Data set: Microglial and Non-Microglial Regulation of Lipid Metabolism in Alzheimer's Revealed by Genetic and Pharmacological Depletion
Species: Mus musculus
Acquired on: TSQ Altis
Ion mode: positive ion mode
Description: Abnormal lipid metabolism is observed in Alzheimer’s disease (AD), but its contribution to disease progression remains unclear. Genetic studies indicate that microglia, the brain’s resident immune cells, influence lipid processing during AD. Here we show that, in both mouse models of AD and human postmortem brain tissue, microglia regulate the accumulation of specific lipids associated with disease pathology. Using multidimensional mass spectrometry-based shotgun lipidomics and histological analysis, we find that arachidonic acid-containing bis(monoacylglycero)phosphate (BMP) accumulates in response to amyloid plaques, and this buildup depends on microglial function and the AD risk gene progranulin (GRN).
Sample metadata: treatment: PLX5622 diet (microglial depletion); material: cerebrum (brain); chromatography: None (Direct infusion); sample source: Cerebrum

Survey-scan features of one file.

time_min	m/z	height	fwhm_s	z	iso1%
0.05	877.7	2.5e5	6	-	-
0.08	716.3	2.9e5	6	-	-
0.08	667.3	2.5e5	25	-	-
0.09	879.2	2.8e5	10	-	-
0.09	620.5	2.2e5	14	-	-
0.09	612.2	1.7e5	12	-	-
0.11	898.3	3.1e5	20	-	-
0.11	971.6	2.8e5	29	-	-
0.11	977.4	2.7e5	22	-	-
0.12	932.8	4.0e5	6	-	-
0.12	934.6	2.6e5	14	-	-
0.12	964.5	2.5e5	9	-	-
0.12	630.5	2.4e5	18	-	-
0.12	869.3	2.3e5	6	-	-
0.12	678.8	2.1e5	14	-	-
0.12	646.4	1.5e5	6	-	-
0.13	688.6	4.6e5	6	-	-
0.13	653.3	3.5e5	14	-	-
0.13	717.0	2.9e5	5	-	-
0.13	969.5	2.5e5	16	-	-
0.13	604.2	2.5e5	10	-	-
0.13	922.9	2.4e5	11	-	-
0.15	744.8	3.8e5	4	-	-
0.15	729.6	3.6e5	7	-	-
0.15	994.4	2.2e5	6	-	-
0.16	728.0	3.2e5	22	-	-
0.16	995.2	2.6e5	21	-	-
0.16	877.5	2.4e5	8	-	-
0.16	880.1	2.3e5	5	-	-
0.16	647.8	2.2e5	12	-	-
0.16	984.5	2.2e5	9	-	-
0.17	835.4	3.2e5	5	-	-
0.17	639.4	2.9e5	10	-	-
0.17	953.0	2.8e5	15	-	-
0.17	652.5	2.6e5	23	-	-
0.17	863.3	2.2e5	25	-	-
0.17	637.7	1.9e5	21	-	-
0.19	824.3	4.0e5	14	-	-
0.19	880.8	3.9e5	8	-	-
0.19	868.0	2.8e5	25	-	-
